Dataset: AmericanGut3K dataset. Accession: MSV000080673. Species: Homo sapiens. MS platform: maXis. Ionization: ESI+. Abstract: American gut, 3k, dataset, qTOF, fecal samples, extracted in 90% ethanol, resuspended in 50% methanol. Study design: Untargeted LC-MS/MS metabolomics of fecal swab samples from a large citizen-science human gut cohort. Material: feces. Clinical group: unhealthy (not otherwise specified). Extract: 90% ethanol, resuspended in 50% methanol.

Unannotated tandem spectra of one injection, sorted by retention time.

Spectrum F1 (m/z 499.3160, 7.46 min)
strong (>30%): 87.043 261.250 441.314 303.699 388.998 210.188 338.187 376.294 497.349 177.110 150.081 135.119 273.177 289.157

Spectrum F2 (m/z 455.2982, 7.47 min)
strong (>30%): 455.298
medium (5-30%): 435.383 143.110 283.260 448.782 158.918 80.944 284.267 453.306
weak (<5%): 261.992 284.810 180.961 417.422 159.957

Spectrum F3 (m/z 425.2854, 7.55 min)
strong (>30%): 425.289
weak (<5%): 128.055 270.221 284.817 193.163 270.808 309.283 286.258 125.129 285.271 208.102 217.951 233.163 407.341

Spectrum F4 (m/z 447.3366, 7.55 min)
strong (>30%): 283.265 284.267
medium (5-30%): 445.241 163.090 282.280 439.334 87.041 429.337 98.986 171.065 191.088 281.140 183.179 209.099

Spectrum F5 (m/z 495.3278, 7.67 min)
strong (>30%): 283.262 495.327
medium (5-30%): 284.265 477.383 438.240 284.222 89.059 226.193
weak (<5%): 353.303 83.086 286.761 344.246 133.084 435.503

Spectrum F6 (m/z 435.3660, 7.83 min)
strong (>30%): 98.983
medium (5-30%): 433.299 153.128
weak (<5%): 198.990 410.290 151.075 183.994 213.018 393.290 196.996 180.980 199.007 281.101 100.983

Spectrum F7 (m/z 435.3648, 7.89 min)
strong (>30%): 98.983
medium (5-30%): 116.993 433.304 194.990 273.238
weak (<5%): 123.117 421.314 229.999 435.362 178.995 419.345 96.088 181.996 433.244

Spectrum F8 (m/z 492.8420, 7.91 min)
strong (>30%): 311.298 133.085 312.295
medium (5-30%): 89.058 177.112 107.087 297.272 372.195 98.985 103.079 95.084 175.093 298.288 338.199

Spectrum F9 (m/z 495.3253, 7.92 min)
strong (>30%): 495.321 311.294
medium (5-30%): 133.085 312.293 493.353 89.059 177.110 221.133 309.192
weak (<5%): 124.077 267.266 267.191 223.149 316.688

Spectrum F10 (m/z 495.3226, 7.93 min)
strong (>30%): 495.323 311.295
medium (5-30%): 312.298 133.086 177.114 89.058
weak (<5%): 313.297 233.162 362.689 267.270 98.986 484.354 429.299 144.076

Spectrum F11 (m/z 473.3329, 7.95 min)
strong (>30%): 311.291
medium (5-30%): 471.330 177.110 312.296 267.281 262.830 117.089 431.244 116.111 133.082 111.118 378.129 188.098 395.235

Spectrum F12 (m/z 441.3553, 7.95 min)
strong (>30%): 441.352
medium (5-30%): 438.511 439.343 103.039 127.149 312.302 423.350 227.200 439.229 438.481 155.144 209.025 422.006 439.511

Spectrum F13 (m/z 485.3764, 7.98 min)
strong (>30%): 485.382 483.331 311.291
medium (5-30%): 312.294 115.109 173.153 482.348
weak (<5%): 174.154 272.200 351.216 408.296 283.171 87.041 125.131

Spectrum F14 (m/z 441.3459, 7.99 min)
strong (>30%): 438.507 439.506 388.746 187.008 439.318 439.366 85.102 95.085 180.101 123.116 353.080 261.204 338.344
medium (5-30%): 411.853

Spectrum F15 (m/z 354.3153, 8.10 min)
strong (>30%): 331.302 354.315 77.005
medium (5-30%): 313.294 131.088 349.324 332.304 89.040 314.292 101.040 310.292 142.122 135.082 114.082

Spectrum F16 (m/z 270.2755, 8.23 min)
strong (>30%): 270.278
medium (5-30%): 251.206 83.048 105.068 113.095 268.268
weak (<5%): 197.141 237.188

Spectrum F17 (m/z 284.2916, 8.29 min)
strong (>30%): 282.280 242.276 185.876 224.238 83.085

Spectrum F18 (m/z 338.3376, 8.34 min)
strong (>30%): 338.342
medium (5-30%): 81.070 322.317 109.097 123.116 139.147 97.099 97.064 223.213 121.098 128.110 181.156 158.022 85.101

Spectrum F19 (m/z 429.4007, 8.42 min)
strong (>30%): 109.100 127.112 427.299 393.374
medium (5-30%): 110.103 394.371 412.382 214.982 411.378 167.105 95.084 163.111 383.796 165.124

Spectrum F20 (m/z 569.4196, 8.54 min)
strong (>30%): 233.173 566.570 173.155 185.137 231.190 282.281 115.110 117.089 243.177 81.030 157.121 214.157 312.298 566.527

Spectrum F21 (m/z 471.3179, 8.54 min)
strong (>30%): 469.387
medium (5-30%): 438.344 273.940 333.051 280.194 176.119 181.082 469.535 468.492
weak (<5%): 407.299 418.257 468.415 469.725

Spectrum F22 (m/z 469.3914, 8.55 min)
strong (>30%): 469.387
medium (5-30%): 466.537 467.342 270.115 341.298 240.113 333.097 284.814 467.551
weak (<5%): 410.252 413.044 466.467 388.142 451.350

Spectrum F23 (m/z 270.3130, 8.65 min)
strong (>30%): 270.314
medium (5-30%): 148.092 81.071 173.160 255.137 191.176 147.077 161.133

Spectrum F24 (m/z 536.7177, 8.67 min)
strong (>30%): 282.279 299.302
medium (5-30%): 233.175 340.335 244.169 299.079 311.287 429.290 87.047 430.222 117.067 117.092 157.091 270.942

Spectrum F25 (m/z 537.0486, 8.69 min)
strong (>30%): 282.279
medium (5-30%): 175.135 117.088 283.284 299.302 266.999 81.030 146.086 195.804 447.296 108.085 305.136 478.305 300.311

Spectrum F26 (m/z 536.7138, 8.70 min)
strong (>30%): 282.280
medium (5-30%): 186.122 117.087 534.555 281.294 233.176 102.097 175.132 367.256 533.375 490.236 256.269 115.074 446.712

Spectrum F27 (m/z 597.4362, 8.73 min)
strong (>30%): 597.434
medium (5-30%): 87.046 173.152 185.133
weak (<5%): 115.111 117.089 214.156 231.193 594.596 283.083 261.167 215.115 243.176 186.128

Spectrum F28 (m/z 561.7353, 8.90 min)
strong (>30%): 282.277 310.310
medium (5-30%): 559.381 281.298 299.307 559.471 327.332 311.319 124.086 311.291 309.336 186.126 558.387 310.273

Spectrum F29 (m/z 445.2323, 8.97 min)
strong (>30%): 445.237 443.329
medium (5-30%): 203.174 429.240 149.096 305.085 409.152 426.254 443.177 428.189 253.191 264.199 442.352 260.168

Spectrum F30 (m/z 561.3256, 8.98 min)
strong (>30%): 310.310 282.280
medium (5-30%): 327.337 281.295 559.384 299.305 561.323 309.329 311.315 559.532
weak (<5%): 559.475 115.073 559.421 310.252

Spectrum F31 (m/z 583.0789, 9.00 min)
strong (>30%): 117.087 81.031 175.134 536.520 273.191 195.810 558.013 292.221 282.289 130.091 563.542 580.299 505.856 117.062

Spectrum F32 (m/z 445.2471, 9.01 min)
strong (>30%): 445.241 443.336
medium (5-30%): 399.224 326.158 193.089 147.079 359.023 98.104 204.114 123.114 164.147 443.261 169.092 283.150

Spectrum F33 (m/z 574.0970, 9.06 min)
strong (>30%): 117.090
medium (5-30%): 175.130 81.030 505.326 389.252 291.219 273.186 176.139 571.516 204.154 101.063 149.133 196.138 124.085

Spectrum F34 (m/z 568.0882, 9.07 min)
strong (>30%): 565.567 310.310 282.279 566.570
medium (5-30%): 309.325 327.338 299.304 311.314 281.293 283.282 117.090
weak (<5%): 300.306 328.342 175.133

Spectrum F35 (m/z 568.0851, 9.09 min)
strong (>30%): 565.568 282.278 310.310 566.569
medium (5-30%): 299.306 327.333 309.326 311.312 283.279 281.292 117.091 233.175 312.316
weak (<5%): 328.347

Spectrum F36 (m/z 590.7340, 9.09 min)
strong (>30%): 588.557 587.548
medium (5-30%): 310.314 587.495 311.310 351.726 588.380 590.729 352.247 87.042 170.036 409.257 588.884 588.646

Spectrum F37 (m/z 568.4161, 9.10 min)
strong (>30%): 565.566 282.278 310.310 566.569
medium (5-30%): 281.293 283.283 299.305 309.323 327.337 311.312 117.090
weak (<5%): 175.134

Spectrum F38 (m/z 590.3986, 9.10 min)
strong (>30%): 587.550 588.554 590.394
medium (5-30%): 310.308 302.201 311.319 507.564 420.126 588.725 186.114 125.059 331.223 352.254 133.093

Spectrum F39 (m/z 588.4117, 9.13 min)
strong (>30%): 117.091 582.775 586.047 233.174 121.104 207.133 298.882 346.952 147.083 352.254 81.070 215.141 81.032 244.163

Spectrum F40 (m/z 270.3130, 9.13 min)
strong (>30%): 270.314
medium (5-30%): 252.236 113.131 93.068 268.261 189.106 213.118
weak (<5%): 247.960

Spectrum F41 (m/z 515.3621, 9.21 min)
strong (>30%): 515.361
medium (5-30%): 469.311 512.489 513.501 91.052 270.300 391.753 195.061 512.544 513.380 223.204 276.282 476.969 513.342

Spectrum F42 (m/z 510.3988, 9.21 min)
strong (>30%): 508.545
medium (5-30%): 256.259
weak (<5%): 285.292 510.402 508.483 282.274 87.038 508.171

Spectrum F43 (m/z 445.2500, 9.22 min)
strong (>30%): 443.331 357.187 399.224
medium (5-30%): 139.049 358.002 360.030 179.072 107.966 167.859 388.981 137.127 341.250 430.078 417.375

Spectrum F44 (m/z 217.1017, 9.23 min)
strong (>30%): 119.063

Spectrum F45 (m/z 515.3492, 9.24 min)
strong (>30%): 515.354
medium (5-30%): 133.086 513.492 512.485 492.855 512.748 284.263 191.899 415.030 187.148 198.127 97.098 334.254 190.908

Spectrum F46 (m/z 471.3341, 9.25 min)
strong (>30%): 471.330
medium (5-30%): 469.295 225.972 212.237 264.973 453.199 229.102 452.266
weak (<5%): 382.328 244.014 317.215 469.474 203.121 468.427

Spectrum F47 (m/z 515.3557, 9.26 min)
strong (>30%): 515.355
medium (5-30%): 512.505 513.380 513.518 166.094 194.111 498.428 512.387 88.076 228.232 190.899 327.197 507.014 255.117

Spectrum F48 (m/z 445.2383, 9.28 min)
strong (>30%): 445.241 443.333
medium (5-30%): 341.189 165.018 284.275 442.041 433.440 278.968 325.213 400.249 443.219 197.166 429.081 203.180

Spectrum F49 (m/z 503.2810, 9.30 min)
strong (>30%): 503.281
medium (5-30%): 457.274 501.326 209.061 447.044
weak (<5%): 420.059 484.360 486.381 175.111 302.207 428.248 165.927 455.337 311.281

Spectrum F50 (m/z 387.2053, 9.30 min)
strong (>30%): 387.200
medium (5-30%): 385.257 341.188 339.345 263.239 165.128 128.103 287.153 371.227 385.186 354.192
weak (<5%): 207.173 302.162 283.146

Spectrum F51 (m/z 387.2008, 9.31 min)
strong (>30%): 387.197 385.256
medium (5-30%): 340.349 225.040 385.305 109.025 133.103 309.162 312.320 193.028 328.988 223.058 265.118 341.192

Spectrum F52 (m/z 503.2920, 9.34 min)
strong (>30%): 501.376 343.160 443.860 107.968 87.042 389.223 459.350 501.333 273.062 399.232 278.300 317.833 337.221
medium (5-30%): 237.242

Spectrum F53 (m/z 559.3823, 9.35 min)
strong (>30%): 559.382
medium (5-30%): 557.369 87.042 124.089 556.366 245.057 283.283 457.279 90.976 342.778 133.081 515.358 109.100 233.170

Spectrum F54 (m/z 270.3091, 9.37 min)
strong (>30%): 268.265 121.110 113.058 85.100 81.069

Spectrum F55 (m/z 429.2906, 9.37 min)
strong (>30%): 427.302
medium (5-30%): 427.210 235.149 97.100 346.808 262.263 192.077 231.168 426.391
weak (<5%): 267.120 386.219 426.471

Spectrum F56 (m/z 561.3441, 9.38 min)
strong (>30%): 559.386 310.309 282.280
medium (5-30%): 559.516 99.083 187.037 515.323 299.309 309.340 238.820 559.277 191.898 131.080 299.291

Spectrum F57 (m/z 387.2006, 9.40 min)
strong (>30%): 387.203 385.259
medium (5-30%): 341.199 385.347 218.055 297.127 385.469 241.194 307.267 124.086 342.200 315.196 385.107

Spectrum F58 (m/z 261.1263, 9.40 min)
strong (>30%): 160.086

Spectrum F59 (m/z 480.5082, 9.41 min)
strong (>30%): 475.760 124.936 271.271 313.188 145.086 296.147 478.271 175.133 198.221 267.160 98.983 286.955 327.178 361.008

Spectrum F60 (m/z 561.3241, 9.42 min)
strong (>30%): 561.325 559.381 282.278 310.310
medium (5-30%): 559.521 299.300 124.086 397.293 115.079 283.281 132.988 177.118 235.006 181.906

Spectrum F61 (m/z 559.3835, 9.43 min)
strong (>30%): 559.386
medium (5-30%): 557.395 515.322 205.104 124.092 203.127 261.168 191.897 151.079 435.369 117.091 556.533 458.292 556.589

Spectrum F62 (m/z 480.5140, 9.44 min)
strong (>30%): 480.518
medium (5-30%): 256.265 87.041 441.443 313.151 254.249 284.336 140.904 102.094 228.225 437.333 477.380 93.067 203.132

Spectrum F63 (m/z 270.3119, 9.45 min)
strong (>30%): 270.315
medium (5-30%): 113.132 85.102 84.088 111.864 179.177

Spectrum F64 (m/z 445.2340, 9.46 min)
strong (>30%): 443.333 443.305
medium (5-30%): 367.342 399.239 107.961 190.999 341.202 127.150 356.126 429.084 113.063 400.232 417.250

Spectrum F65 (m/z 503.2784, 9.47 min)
strong (>30%): 503.281
medium (5-30%): 501.330 501.369 458.273 500.367 153.000 424.939 430.219 485.358
weak (<5%): 457.295 285.816 501.722 380.095 488.370

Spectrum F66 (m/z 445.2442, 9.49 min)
strong (>30%): 445.240
medium (5-30%): 443.332 443.302 443.264 399.239 127.016 176.059 353.803 341.199 139.111 175.135 178.089 276.165 427.349

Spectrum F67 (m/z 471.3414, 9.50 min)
strong (>30%): 468.536 124.088 457.272 197.079 469.041 208.909 404.939 423.338 121.898 137.013 468.159 469.317 422.349

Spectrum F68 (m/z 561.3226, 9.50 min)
strong (>30%): 561.323 559.381
medium (5-30%): 124.087 282.279 559.501 310.309 117.094 528.309 147.120 133.096 163.920 309.338 175.130 295.047

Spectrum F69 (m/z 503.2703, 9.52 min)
strong (>30%): 501.344 261.224 457.269 345.336 486.107 322.250 391.334 416.235 359.195 200.087 483.376 186.101 440.835
medium (5-30%): 218.867

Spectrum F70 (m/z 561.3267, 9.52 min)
strong (>30%): 559.383 561.324 310.310
medium (5-30%): 282.281 559.511 299.301 219.141 472.126 124.085 515.359 234.981 461.261 126.066 265.120

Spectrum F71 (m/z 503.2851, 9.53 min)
strong (>30%): 503.282
medium (5-30%): 457.272 458.279 500.999 399.237 332.902 337.231 501.293 283.278 460.993 501.334
weak (<5%): 132.979 336.891 456.739

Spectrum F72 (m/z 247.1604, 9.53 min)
strong (>30%): 124.085
medium (5-30%): 125.087 148.083 80.949
weak (<5%): 189.122 165.110 190.040

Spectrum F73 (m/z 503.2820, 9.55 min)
strong (>30%): 503.287
medium (5-30%): 501.378 411.267 415.208 169.089 459.266 500.410 117.957 457.261 198.087 400.235 399.233 501.317 354.233

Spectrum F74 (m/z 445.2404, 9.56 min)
strong (>30%): 445.242 443.335
medium (5-30%): 443.293 399.244 341.185 443.197 107.965
weak (<5%): 165.166 354.225 440.254 429.080

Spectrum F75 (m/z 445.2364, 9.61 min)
strong (>30%): 445.241 443.288 443.328
medium (5-30%): 399.238 371.217 103.037 441.327
weak (<5%): 400.246 343.769 442.972

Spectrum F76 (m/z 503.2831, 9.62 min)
strong (>30%): 503.282
medium (5-30%): 457.271 501.369 336.986 458.281 501.057 220.922 500.301
weak (<5%): 421.761 400.243 403.216 479.010 501.530 385.220

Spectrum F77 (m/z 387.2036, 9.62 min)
strong (>30%): 387.199 385.258
medium (5-30%): 341.193 385.222 185.017
weak (<5%): 296.188 385.367 385.186

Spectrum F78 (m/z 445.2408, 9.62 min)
strong (>30%): 445.242
medium (5-30%): 443.324 426.300 432.688
weak (<5%): 208.218 283.154 303.984 399.234 440.220

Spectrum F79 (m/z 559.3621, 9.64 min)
strong (>30%): 556.368 516.329 169.193 515.336 303.245 88.048 87.043 512.303 556.483
medium (5-30%): 518.338 123.079 206.917 286.819 334.266

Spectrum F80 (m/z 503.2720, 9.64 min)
strong (>30%): 501.360 399.241 411.296 177.086 168.071 343.394 151.043 269.859 358.170 357.076 256.257 459.245
medium (5-30%): 302.358 457.254

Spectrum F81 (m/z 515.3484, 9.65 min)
strong (>30%): 469.319 512.515 90.976 511.157 513.472 172.110 512.364 187.929 308.839 190.903 284.256
medium (5-30%): 349.158 477.817 149.087

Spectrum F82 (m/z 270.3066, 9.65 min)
strong (>30%): 251.216 148.086 223.114 101.070

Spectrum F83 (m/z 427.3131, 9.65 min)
strong (>30%): 369.239 425.290 256.063 413.199 424.481 301.134 143.010 205.156 355.321

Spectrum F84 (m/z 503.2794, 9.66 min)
strong (>30%): 503.282
medium (5-30%): 457.274 103.078 374.022 410.174
weak (<5%): 400.246 225.254 500.354 286.818 237.071 464.981 483.332 498.064 455.278

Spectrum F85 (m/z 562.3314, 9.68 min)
strong (>30%): 559.381
medium (5-30%): 282.279 562.325 560.382 559.518 310.308 560.501 515.324 559.865 115.119 300.305 256.247 309.325 558.680

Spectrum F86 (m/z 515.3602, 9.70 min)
strong (>30%): 515.356
medium (5-30%): 513.507 513.293
weak (<5%): 469.307 291.833 474.961 512.498 513.257 283.251 360.171 512.370 139.077 181.950 352.391

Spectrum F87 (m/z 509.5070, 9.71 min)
strong (>30%): 509.508 282.273
medium (5-30%): 271.274 253.259 507.329 283.278 254.253 299.301 281.298 282.316 107.080 506.238 111.120 255.251

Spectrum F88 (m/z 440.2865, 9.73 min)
strong (>30%): 438.503
medium (5-30%): 440.281 187.089 379.208 438.217 438.256 203.126 271.003 421.350 117.052 297.339 87.030 274.910 422.344

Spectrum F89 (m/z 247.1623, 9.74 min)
strong (>30%): 124.086
medium (5-30%): 247.165 125.085 107.061 165.109 148.082
weak (<5%): 206.144 189.109 80.945

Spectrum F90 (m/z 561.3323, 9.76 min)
strong (>30%): 561.329 559.377
medium (5-30%): 559.516 515.321 310.308 457.283 516.333 184.170 282.273 423.238 432.182 479.241 309.295 324.243

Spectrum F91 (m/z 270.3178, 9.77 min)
strong (>30%): 270.314
medium (5-30%): 223.167 85.102 139.114 267.934 189.074
weak (<5%): 76.046
